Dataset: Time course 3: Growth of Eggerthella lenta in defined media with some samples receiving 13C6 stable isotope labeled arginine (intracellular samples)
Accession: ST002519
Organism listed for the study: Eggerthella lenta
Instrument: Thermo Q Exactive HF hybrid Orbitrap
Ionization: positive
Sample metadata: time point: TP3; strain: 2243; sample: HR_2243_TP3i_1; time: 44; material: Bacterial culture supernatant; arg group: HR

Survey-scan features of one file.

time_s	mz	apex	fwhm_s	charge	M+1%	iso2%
462	433.9999	1.5e5	5	-	-	-
462	211.0694	1.4e5	7	-	-	-
462	116.4227	1.4e5	6	-	-	-
462	331.1689	1.3e5	4	-	-	-
462	366.0126	1.3e5	6	-	-	-
462	431.9845	1.3e5	6	-	-	-
462	268.0977	1.2e5	6	-	-	-
462	245.1129	1.1e5	8	-	-	-
462	130.0500	1.1e5	7	-	-	-
462	501.9876	1.1e5	5	-	-	-
462	223.1303	1.1e5	4	-	-	-
462	499.9723	1.0e5	4	-	-	-
462	190.0903	9.7e4	5	-	-	-
462	435.0706	9.1e4	3	-	-	-
462	180.0746	9.1e4	6	-	-	-
462	234.0347	8.2e4	7	-	-	-
462	311.2333	7.2e4	4	-	-	-
462	220.1674	6.8e4	3	-	-	-
462	295.0644	5.2e4	3	-	-	-
462	197.1665	4.8e4	19	-	-	-
462	87.0441	4.4e4	12	-	-	-
462	230.0854	4.4e4	35	-	-	-
462	165.0513	4.3e4	5	-	-	-
463	296.0096	4.1e5	6	-	-	-
463	329.1534	1.5e5	6	-	-	-
463	115.7204	1.3e5	6	-	-	-
463	433.0551	8.8e4	4	-	-	-
463	367.0831	7.1e4	4	-	-	-
463	157.0975	6.4e4	6	-	-	-
463	503.0581	5.1e4	5	-	-	-
463	98.0602	9.6e4	7	-	-	-
463	365.0675	8.0e4	4	-	-	-
463	436.1407	5.4e4	2	-	-	-
464	138.0526	1.9e5	3	-	-	-
464	198.1767	1.6e5	4	-	-	-
464	102.1278	1.2e5	5	-	-	-
464	83.0604	9.6e4	20	-	-	-
464	297.0801	9.6e4	4	-	-	-
464	121.0649	7.2e4	17	-	-	-
464	164.1365	7.1e4	32	-	-	-
464	133.0319	6.6e4	12	-	-	-
464	170.1176	5.3e4	11	-	-	-
464	126.0551	4.5e4	46	-	-	-
464	175.1193	2.9e5	5	-	-	-
464	114.0664	1.9e5	95	-	-	-
464	105.0700	1.4e5	11	-	-	-
464	124.0871	1.3e5	10	-	-	-
464	61.0399	1.2e5	12	-	-	-
464	102.0914	9.1e4	11	-	-	-
464	114.1279	7.0e4	13	-	-	-
464	60.0639	5.2e4	47	-	-	-
464	196.1522	4.5e4	4	-	-	-
464	158.0813	4.3e4	16	-	-	-
465	87.0918	7.4e5	6	1	7	-
465	77.0389	6.4e5	7	1	6	-
465	142.0864	2.5e5	82	-	-	-
465	214.1120	1.7e5	9	-	-	-
465	100.1121	1.7e5	6	-	-	-
465	214.9726	1.3e5	6	-	-	-
465	145.0974	9.6e4	13	-	-	-
465	216.9231	7.4e4	11	-	-	-
465	88.1121	6.8e4	13	-	-	-
465	145.1701	6.6e4	21	-	-	-
465	214.1325	6.4e4	4	-	-	-
465	165.0637	5.9e4	11	-	-	-
465	109.0762	4.7e4	14	-	-	-
465	159.0267	4.3e4	9	-	-	-
466	60.0446	1.8e5	8	-	-	-
466	117.1023	9.9e4	83	-	-	-
466	73.0761	8.8e4	9	-	-	-
466	72.0831	6.5e4	9	-	-	-
466	214.1446	2.3e5	4	-	-	-
466	214.0428	4.9e4	4	-	-	-
467	215.1042	9.0e4	9	-	-	-
467	268.1903	7.6e4	2	-	-	-
467	214.0542	4.5e4	9	-	-	-
467	372.8823	4.4e4	7	-	-	-
467	259.1482	1.6e5	56	-	-	-
467	215.1050	1.0e5	5	-	-	-
467	229.1554	1.0e5	6	-	-	-
467	252.0455	6.5e4	17	-	-	-
467	233.1220	5.8e4	15	-	-	-
467	231.1300	5.7e4	8	-	-	-
467	195.1223	5.6e4	9	-	-	-
467	243.9424	5.5e4	9	-	-	-
467	184.8894	4.3e4	6	-	-	-
468	115.0867	7.0e5	31	-	-	-
468	100.1122	1.7e5	28	-	-	-
468	128.1184	1.6e5	38	-	-	-
468	139.0980	9.6e4	7	-	-	-
468	148.0429	7.9e4	3	-	-	-
468	214.0506	6.7e4	8	-	-	-
468	250.1778	6.2e4	17	-	-	-
468	214.1259	6.2e4	8	-	-	-
468	196.1836	6.1e4	9	-	-	-
468	132.1079	4.7e4	19	-	-	-
469	118.0690	4.8e4	10	-	-	-
469	87.0918	7.3e5	11	-	-	-
469	90.0551	4.0e5	12	-	-	-
469	60.0446	2.2e5	4	-	-	-
469	86.0601	1.5e5	4	-	-	-
469	214.0639	1.4e5	17	-	-	-
469	304.8945	1.3e5	14	-	-	-
469	164.9301	9.2e4	16	-	-	-
469	119.0857	7.1e4	24	-	-	-
469	60.0565	6.6e4	3	-	-	-
469	80.9479	4.6e4	15	-	-	-
469	316.2092	4.4e4	3	-	-	-
470	104.0707	4.6e5	5	1	6	-
470	107.9669	1.1e5	17	-	-	-
470	222.0066	5.7e4	3	-	-	-
471	214.0336	2.8e5	14	-	-	-
471	214.9775	7.5e4	4	-	-	-
471	213.2074	7.0e4	3	-	-	-
471	214.1226	9.6e4	15	-	-	-
472	148.0969	4.4e5	5	-	-	-
472	158.0210	4.2e4	7	-	-	-
472	132.0882	4.1e4	3	-	-	-
473	133.0852	1.7e5	4	-	-	-
473	218.1528	4.1e4	10	-	-	-
474	70.0653	4.5e5	3	-	-	-
474	142.9482	1.2e5	14	-	-	-
474	171.1856	9.6e4	3	-	-	-
474	157.0838	5.9e4	18	-	-	-
474	198.1960	5.8e4	11	-	-	-
474	236.1085	5.1e4	8	-	-	-
474	196.1523	4.7e4	8	-	-	-
475	95.0492	2.3e5	19	1	9	-
475	88.0758	2.0e5	19	-	-	-
475	197.1680	8.1e4	16	-	-	-
475	214.1525	6.1e4	3	-	-	-
475	196.1872	5.7e4	25	-	-	-
475	195.1553	4.1e5	7	-	-	-
475	146.9805	1.8e5	14	-	-	-
475	86.0601	1.3e5	7	-	-	-
476	73.0761	1.0e5	10	-	-	-
476	70.0653	3.6e5	4	-	-	-
476	60.0446	2.7e5	9	-	-	-
476	214.0349	2.6e5	3	-	-	-
477	92.0370	1.4e5	29	-	-	-
477	201.9838	8.1e4	3	-	-	-
477	239.1062	5.8e4	3	-	-	-
477	209.9459	4.7e4	14	-	-	-
478	144.9823	3.3e5	14	-	-	-
478	172.1336	5.2e4	21	-	-	-
478	139.0504	4.7e4	14	-	-	-
479	214.1090	3.2e5	16	-	-	-
479	177.1244	4.9e4	6	-	-	-
480	214.1443	2.3e5	6	-	-	-
480	134.0602	1.7e5	9	-	-	-
481	90.0551	6.1e5	7	-	-	-
481	494.8122	6.4e5	2	-	-	-
481	132.0769	3.6e5	2	1	8	-
481	124.0758	5.3e4	8	-	-	-
481	209.0922	4.5e4	11	-	-	-
482	189.1236	1.2e5	4	-	-	-
482	215.1050	9.3e4	11	-	-	-
482	140.9959	6.5e4	16	-	-	-
482	198.1956	5.8e4	8	-	-	-
482	77.0389	7.0e5	3	1	7	-
482	87.0918	5.8e5	14	-	-	-
482	214.0316	2.9e5	9	-	-	-
482	223.1500	2.6e5	2	-	-	-
482	162.9071	9.1e4	11	-	-	-
482	196.1180	5.4e4	16	-	-	-
482	584.3576	4.6e4	6	2	46	-
483	127.0867	4.7e4	38	-	-	-
483	139.0503	4.6e4	5	-	-	-
483	118.0907	4.2e4	6	-	-	-
484	214.0705	3.9e5	13	-	-	-
484	214.1477	3.4e5	18	1	12	-
484	95.0492	2.4e5	6	-	-	-
484	214.0355	2.1e5	5	-	-	-
484	196.1835	8.1e4	9	-	-	-
484	217.0980	7.7e4	63	-	-	-
484	196.1523	7.5e4	12	-	-	-
484	159.1211	6.6e4	61	-	-	-
484	70.0652	3.2e5	11	-	-	-
484	60.0446	2.8e5	7	-	-	-
484	231.1029	6.9e4	28	-	-	-
484	170.1290	6.6e4	16	-	-	-
484	196.2202	6.5e4	25	-	-	-
484	200.0741	5.3e4	13	-	-	-
484	147.0765	4.8e4	4	-	-	-
485	119.0692	2.6e5	5	-	-	-
485	70.0651	2.4e5	3	-	-	-
485	196.1784	1.5e5	35	-	-	-
485	118.0884	5.5e4	5	-	-	-
485	171.1129	4.1e4	20	-	-	-
486	215.0807	9.4e4	7	-	-	-
486	196.1560	7.7e4	16	-	-	-
487	139.1231	3.4e5	12	1	9	-
487	111.0918	2.1e5	30	-	-	-
488	196.1657	4.2e5	4	1	22	-
488	95.0492	2.6e5	12	1	11	-
488	125.1075	1.0e5	46	-	-	-
488	155.1180	7.3e4	5	-	-	-
488	128.1072	5.5e4	23	-	-	-
489	214.0320	3.3e5	14	1	13	-
489	60.0446	2.5e5	4	-	-	-
